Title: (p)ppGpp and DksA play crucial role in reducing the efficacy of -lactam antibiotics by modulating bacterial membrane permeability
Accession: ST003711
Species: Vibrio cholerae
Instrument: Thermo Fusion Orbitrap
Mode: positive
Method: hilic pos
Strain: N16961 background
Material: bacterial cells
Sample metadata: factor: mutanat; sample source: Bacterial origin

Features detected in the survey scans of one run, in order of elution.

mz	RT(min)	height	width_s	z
428.0200	2.23	5.1e3	42	-
741.5649	2.23	4.7e3	14	-
72.0809	2.23	4.4e3	12	-
471.5570	2.26	4.7e4	37	-
979.0818	2.26	2.4e4	38	-
554.5556	2.26	2.2e4	37	-
879.0660	2.26	2.0e4	37	1
886.5357	2.26	1.8e4	46	1
416.5566	2.26	1.7e4	33	-
984.0749	2.26	1.5e4	40	-
303.9794	2.26	1.4e4	53	-
525.5586	2.26	1.4e4	28	-
524.5601	2.26	1.1e4	35	-
686.5649	2.26	7.0e3	21	-
314.5443	2.26	6.3e3	31	-
989.5480	2.26	6.2e3	19	-
980.5792	2.26	6.1e3	28	1
712.8331	2.26	6.1e3	14	-
126.0374	2.26	6.1e3	12	-
578.5619	2.26	5.5e3	28	-
141.0669	2.26	5.5e3	19	-
454.5215	2.26	5.3e3	19	-
710.8349	2.26	4.7e3	14	-
714.8268	2.26	4.5e3	19	-
366.5490	2.29	4.7e4	38	-
470.5585	2.29	3.2e4	37	-
553.5573	2.29	2.6e4	33	-
390.0550	2.29	1.5e4	38	-
654.0732	2.29	1.5e4	42	-
368.5460	2.29	1.1e4	33	-
362.5550	2.29	8.1e3	26	-
793.5700	2.29	7.3e3	31	-
663.0579	2.29	6.3e3	32	-
318.3156	2.29	5.6e3	12	-
235.1190	2.29	5.3e3	18	-
728.5237	2.29	5.3e3	44	-
365.0505	2.29	5.0e3	14	-
420.5507	2.31	3.1e4	37	-
474.5526	2.31	2.9e4	31	-
367.5476	2.31	2.5e4	38	-
90.0608	2.31	1.8e4	38	-
102.1279	2.31	1.2e4	58	-
422.5479	2.31	1.1e4	33	-
288.0412	2.31	1.0e4	35	-
606.5616	2.31	8.4e3	33	-
614.5299	2.31	7.3e3	37	-
399.0420	2.31	7.2e3	31	-
415.9771	2.31	5.2e3	22	-
291.9995	2.31	4.9e3	30	-
369.5445	2.31	4.7e3	10	-
365.5505	2.34	6.6e4	31	-
723.0522	2.34	6.5e4	38	1
603.0664	2.34	6.2e4	40	-
364.5520	2.34	5.7e4	33	-
608.0589	2.34	4.4e4	37	-
562.5250	2.34	4.4e4	49	-
344.0414	2.34	4.3e4	37	-
878.0678	2.34	3.6e4	37	-
558.0515	2.34	3.0e4	35	1
341.0454	2.34	2.5e4	31	-
882.5418	2.34	2.3e4	47	-
312.5472	2.34	2.2e4	35	-
714.5637	2.34	2.1e4	31	-
712.5674	2.34	2.0e4	31	-
551.5601	2.34	1.9e4	35	-
876.5699	2.34	1.6e4	33	1
526.5577	2.34	1.3e4	37	-
449.0492	2.34	1.2e4	38	-
550.5617	2.34	1.1e4	33	-
927.0780	2.34	1.0e4	31	-
870.5793	2.34	9.5e3	37	-
350.5121	2.34	8.9e3	46	-
517.9894	2.34	7.9e3	49	-
929.0751	2.34	7.8e3	37	-
740.5661	2.34	7.6e3	32	-
523.5617	2.34	6.5e3	32	-
377.0137	2.34	5.8e3	22	-
178.0406	2.34	4.4e3	15	-
442.0597	2.37	5.9e4	40	1
495.0629	2.37	5.7e4	38	-
472.5555	2.37	4.9e4	35	-
419.5522	2.37	4.3e4	37	-
234.0409	2.37	3.7e4	37	-
819.0738	2.37	3.4e4	37	1
397.0447	2.37	2.9e4	40	-
722.5330	2.37	2.7e4	49	-
194.0700	2.37	2.5e4	35	-
873.5746	2.37	2.2e4	38	-
881.5433	2.37	2.0e4	46	-
475.5511	2.37	1.8e4	26	-
666.0543	2.37	1.5e4	40	-
469.5598	2.37	1.2e4	33	-
815.0790	2.37	1.1e4	35	-
868.0825	2.37	1.0e4	21	-
710.5707	2.37	9.1e3	31	-
985.0730	2.37	8.6e3	30	1
613.0519	2.37	7.8e3	38	-
193.1084	2.37	7.4e3	22	-
718.1546	2.37	6.9e3	30	-
396.0456	2.37	6.3e3	31	-
472.0558	2.37	5.9e3	19	-
609.0576	2.40	6.9e4	40	1
656.0698	2.40	5.3e4	40	1
870.0798	2.40	5.1e4	28	-
450.0479	2.40	4.8e4	38	-
664.0577	2.40	4.0e4	40	-
71.0372	2.40	3.0e4	37	-
980.0803	2.40	3.0e4	37	1
196.0671	2.40	2.6e4	37	-
394.0489	2.40	2.2e4	35	-
869.0808	2.40	2.1e4	31	-
978.0838	2.40	2.0e4	33	-
711.5684	2.40	1.7e4	31	-
307.9735	2.40	1.5e4	51	-
313.5457	2.40	1.3e4	28	-
716.5621	2.40	9.1e3	37	-
198.0641	2.40	8.8e3	31	-
579.5608	2.40	8.7e3	37	-
976.0868	2.40	8.3e3	26	-
343.0419	2.40	7.9e3	38	-
607.5594	2.40	7.7e3	31	-
617.5253	2.40	7.7e3	49	-
236.0380	2.40	7.5e3	33	-
708.0343	2.40	7.2e3	12	-
706.0585	2.40	5.8e3	10	-
716.1360	2.40	5.5e3	9	-
668.0515	2.40	5.0e3	30	-
710.0100	2.40	4.6e3	9	-
118.1227	2.40	4.5e3	14	-
230.0468	2.43	5.9e4	37	-
339.0486	2.43	5.7e4	35	-
392.0520	2.43	4.7e4	31	-
604.0652	2.43	4.5e4	30	-
88.0637	2.43	4.3e4	40	-
417.5553	2.43	3.9e4	35	-
337.0516	2.43	3.1e4	24	-
505.0482	2.43	2.6e4	37	-
823.0676	2.43	2.4e4	37	-
872.5758	2.43	1.9e4	33	-
291.0382	2.43	1.8e4	37	-
73.0343	2.43	1.4e4	33	-
555.5546	2.43	1.4e4	24	-
720.5358	2.43	1.3e4	14	-
249.0704	2.43	1.2e4	33	-
286.0441	2.43	1.2e4	38	-
183.0347	2.43	9.8e3	37	-
105.0902	2.43	9.1e3	33	-
137.0643	2.43	8.8e3	24	-
925.0803	2.43	8.7e3	35	-
738.5699	2.43	6.6e3	30	-
251.0675	2.43	5.7e3	24	-
351.5107	2.43	5.1e3	9	-
885.0381	2.43	4.8e3	10	-
421.5494	2.45	2.1e4	35	-
875.5716	2.45	1.9e4	35	-
310.5502	2.45	1.8e4	30	-
983.0763	2.45	1.7e4	38	-
452.0450	2.45	1.4e4	37	-
496.0611	2.45	7.5e3	28	-
456.5187	2.45	6.2e3	9	-
240.1078	2.48	6.0e3	7	-
152.0567	2.51	5.9e4	21	-
156.9840	2.51	1.6e4	9	-
233.0591	2.51	1.4e4	7	-
110.0350	2.51	1.3e4	16	-
173.0921	2.51	1.2e4	17	-
262.1035	2.51	1.2e4	7	-
184.0638	2.51	7.3e3	14	-
342.1045	2.51	5.3e3	28	-
758.9198	2.54	4.9e4	7	-
750.9314	2.54	4.4e4	7	-
218.1751	2.54	2.5e4	11	-
284.0989	2.54	2.4e4	23	-
119.0353	2.54	2.3e4	14	-
760.9168	2.54	2.0e4	9	-
274.0813	2.54	1.9e4	7	-
282.1197	2.54	1.9e4	9	-
238.0711	2.54	1.7e4	5	-
283.0328	2.54	1.6e4	7	-
738.9519	2.54	1.6e4	5	-
154.0724	2.54	1.4e4	9	-
316.2231	2.54	1.2e4	11	-
327.1068	2.54	1.1e4	28	-
261.0372	2.54	8.4e3	16	-
398.1308	2.54	7.5e3	26	-
297.2173	2.54	7.4e3	69	-
132.1020	2.54	5.0e3	17	-
256.2636	2.54	4.8e3	7	-
134.0635	2.54	4.5e3	14	-
295.0663	2.57	4.9e4	14	-
266.0885	2.57	4.7e4	21	-
777.8522	2.57	4.4e4	18	-
775.8551	2.57	4.3e4	9	-
551.2500	2.57	3.7e4	7	-
773.8580	2.57	3.5e4	9	-
360.2017	2.57	3.4e4	7	-
170.0925	2.57	3.1e4	14	-
779.8492	2.57	2.5e4	7	-
366.0636	2.57	1.8e4	19	-
265.1043	2.57	1.6e4	19	-
800.7788	2.57	1.3e4	25	-
771.8611	2.57	1.3e4	9	-
759.8812	2.57	1.2e4	12	-
384.1626	2.57	9.9e3	16	-
216.1594	2.57	8.6e3	14	-
142.0349	2.57	7.1e3	32	-
276.0690	2.57	6.9e3	23	-
298.0969	2.57	6.0e3	18	-
197.0008	2.60	3.5e4	14	-
155.9743	2.60	3.1e4	14	-
165.0509	2.60	2.6e4	34	-
259.1288	2.60	2.1e4	9	-
402.1271	2.60	1.0e4	14	-
360.1953	2.60	9.0e3	19	-
272.1857	2.60	8.9e3	16	-
506.8279	2.60	8.8e3	14	-
290.2327	2.60	7.2e3	12	-
72.0809	2.60	6.4e3	34	-
200.0230	2.60	6.0e3	23	-
324.8642	2.60	5.4e3	9	-
181.0285	2.63	3.8e4	35	-
302.3054	2.63	2.8e4	16	-
175.9988	2.63	2.6e4	14	-
196.9836	2.63	2.2e4	14	-
674.9673	2.63	1.5e4	12	-
342.9885	2.63	1.4e4	12	-
258.1701	2.63	1.3e4	18	-
136.6205	2.63	1.3e4	12	-
137.4732	2.63	1.3e4	16	-
214.9557	2.63	9.5e3	11	-
266.9413	2.63	9.3e3	16	-
269.2746	2.63	9.2e3	18	-
398.7967	2.63	8.3e3	12	-
114.0663	2.63	8.2e3	16	-
402.0214	2.63	8.1e3	12	-
380.8255	2.63	7.4e3	12	-
490.8538	2.63	6.4e3	11	-
458.9054	2.63	5.9e3	7	-
564.7865	2.63	5.8e3	14	-
174.1601	2.66	6.5e4	14	-
212.9575	2.66	5.7e4	14	-
256.2999	2.66	5.4e4	11	1
340.9914	2.66	3.8e4	14	-
271.0747	2.66	2.6e4	7	-
306.8687	2.66	2.2e4	7	-
432.8952	2.66	1.9e4	16	-
676.9646	2.66	1.2e4	11	-
442.9314	2.66	1.0e4	9	-
422.0242	2.66	8.9e3	16	-
394.9213	2.66	8.1e3	14	-
387.2603	2.66	7.8e3	11	-
313.0384	2.66	7.5e3	12	-
642.8661	2.66	7.0e3	9	-
460.9027	2.66	6.4e3	9	-
255.2431	2.66	5.8e3	18	-
444.9286	2.66	5.1e3	7	-
430.8980	2.69	2.7e4	14	-
584.9331	2.69	2.5e4	9	1
191.0485	2.69	2.5e4	7	-
583.9489	2.69	2.4e4	12	-
342.2388	2.69	2.0e4	16	-
566.9227	2.69	1.6e4	12	-
137.0265	2.69	1.5e4	9	-
607.9489	2.69	1.4e4	12	-
247.2098	2.69	1.4e4	18	-
588.9274	2.69	1.3e4	12	-
587.9436	2.69	1.3e4	12	-
416.9212	2.69	1.0e4	12	-
427.0877	2.69	9.7e3	12	-
382.8228	2.69	9.5e3	12	-
658.9936	2.69	8.1e3	9	-
268.1590	2.69	7.8e3	19	-
268.0519	2.69	7.7e3	16	-
580.7605	2.69	7.7e3	11	-
322.8668	2.69	7.3e3	9	-
396.7997	2.69	7.3e3	12	-
202.1802	2.69	6.6e3	12	-
434.8929	2.69	6.5e3	14	-
468.2721	2.69	6.0e3	11	-
140.0019	2.72	4.2e4	34	-
437.9980	2.72	2.6e4	18	-
320.7167	2.72	2.2e4	23	-
348.0915	2.72	2.1e4	19	-
439.9954	2.72	1.0e4	16	-
475.9539	2.72	1.0e4	18	-
484.5559	2.72	1.0e4	30	-
452.6080	2.72	7.2e3	21	-
378.9473	2.72	6.2e3	12	-
587.8606	2.72	5.3e3	12	-
264.2535	2.72	4.8e3	7	-
656.6901	2.72	4.5e3	12	-
311.1462	2.75	3.0e4	19	-
227.1027	2.75	2.0e4	9	-
798.7817	2.75	1.9e4	23	-
270.1113	2.75	1.7e4	21	-
96.9219	2.75	1.4e4	48	-
414.9241	2.75	1.3e4	16	-
320.2877	2.75	9.1e3	62	-
842.6379	2.75	9.1e3	18	-
412.1465	2.75	7.8e3	16	-
332.2181	2.78	5.8e4	16	1
327.0936	2.78	5.8e4	9	-
291.2166	2.78	4.0e4	290	-
260.7609	2.78	2.9e4	35	-
365.0496	2.78	2.6e4	7	-
176.0376	2.78	2.5e4	9	-
796.7844	2.78	2.0e4	25	-
817.7139	2.78	1.9e4	34	-
794.7874	2.78	1.8e4	25	-
94.0653	2.78	1.8e4	301	-
819.7110	2.78	1.5e4	37	-
821.7085	2.78	1.3e4	14	-
815.7169	2.78	1.3e4	25	-
780.8109	2.78	1.1e4	28	-
370.1740	2.78	1.1e4	12	-
778.8133	2.78	1.0e4	12	-
472.5765	2.78	1.0e4	21	-
820.6720	2.78	1.0e4	27	-
813.7197	2.78	8.3e3	41	-
782.8075	2.78	8.0e3	32	-
802.7757	2.78	6.6e3	19	-
805.7345	2.78	5.9e3	9	-
593.2065	2.78	5.4e3	18	-
283.2245	2.78	4.9e3	44	-
520.1900	2.81	2.6e4	11	1
334.6934	2.81	2.1e4	21	-
186.8283	2.81	1.8e4	34	-
253.0932	2.81	1.4e4	19	-
468.5819	2.81	1.4e4	21	-
840.6403	2.81	1.3e4	16	-
188.8253	2.81	1.2e4	21	-
803.7372	2.81	1.2e4	14	-
137.1074	2.81	1.1e4	14	-
859.5724	2.81	1.0e4	12	-
544.5118	2.81	9.6e3	28	-
408.6261	2.81	9.4e3	18	-
340.6854	2.81	7.4e3	30	-
826.6633	2.81	7.3e3	34	-
863.5671	2.81	7.3e3	21	-
252.1806	2.81	6.9e3	163	-
525.2809	2.81	6.8e3	19	-
442.2568	2.81	6.7e3	9	-
282.2792	2.81	6.3e3	41	-
834.6493	2.81	6.2e3	11	-
364.9817	2.81	5.9e3	12	-
283.1149	2.81	5.9e3	16	-
378.6755	2.81	5.5e3	11	-
823.7052	2.81	5.5e3	18	-
304.7428	2.81	5.5e3	9	-
450.1023	2.81	5.3e3	11	-
322.2590	2.81	5.0e3	35	-
114.8928	2.84	5.5e4	48	-
336.6906	2.84	3.1e4	23	-
262.7581	2.84	2.9e4	35	-
166.0723	2.84	2.7e4	19	-
189.0734	2.84	2.0e4	11	-
205.0473	2.84	1.9e4	9	-
338.6881	2.84	1.8e4	25	-
326.1477	2.84	1.6e4	9	-
318.7195	2.84	1.6e4	19	-
244.7870	2.84	1.5e4	35	-
394.6492	2.84	1.5e4	14	-
410.6233	2.84	1.4e4	14	-
264.7553	2.84	1.4e4	21	-
275.0751	2.84	1.4e4	18	-
322.7139	2.84	1.4e4	23	-
470.5792	2.84	1.3e4	21	-
396.6467	2.84	1.2e4	25	-
412.6207	2.84	1.2e4	19	-
801.7398	2.84	1.2e4	25	-
824.6665	2.84	1.2e4	12	-
861.5693	2.84	1.1e4	11	-
486.5532	2.84	1.0e4	32	-
115.1231	2.84	9.4e3	18	-
843.5985	2.84	8.9e3	28	-
866.5252	2.84	8.8e3	18	-
392.6521	2.84	8.6e3	16	-
799.7429	2.84	8.6e3	25	-
164.0567	2.84	8.5e3	18	-
845.5957	2.84	8.3e3	14	-
864.5281	2.84	7.7e3	12	-
361.7124	2.84	7.5e3	32	-
847.5928	2.84	7.5e3	7	-
466.5848	2.84	7.4e3	19	-
248.7815	2.84	7.2e3	30	-
414.6181	2.84	7.1e3	19	-
560.4858	2.84	6.9e3	18	-
841.6007	2.84	6.5e3	18	-
345.7385	2.84	5.5e3	21	-
764.3487	2.84	4.9e3	48	-
172.8515	2.84	4.9e3	7	-
116.8910	2.87	1.1e4	50	-
857.5748	2.87	9.7e3	30	-
97.0761	2.87	9.3e3	16	-
885.4573	2.87	5.8e3	16	-
274.2741	2.90	6.1e4	14	-
318.2024	2.90	3.4e4	14	-
533.3798	2.90	3.1e4	7	-
635.7704	2.90	8.3e3	7	-
487.9055	2.90	8.1e3	7	-
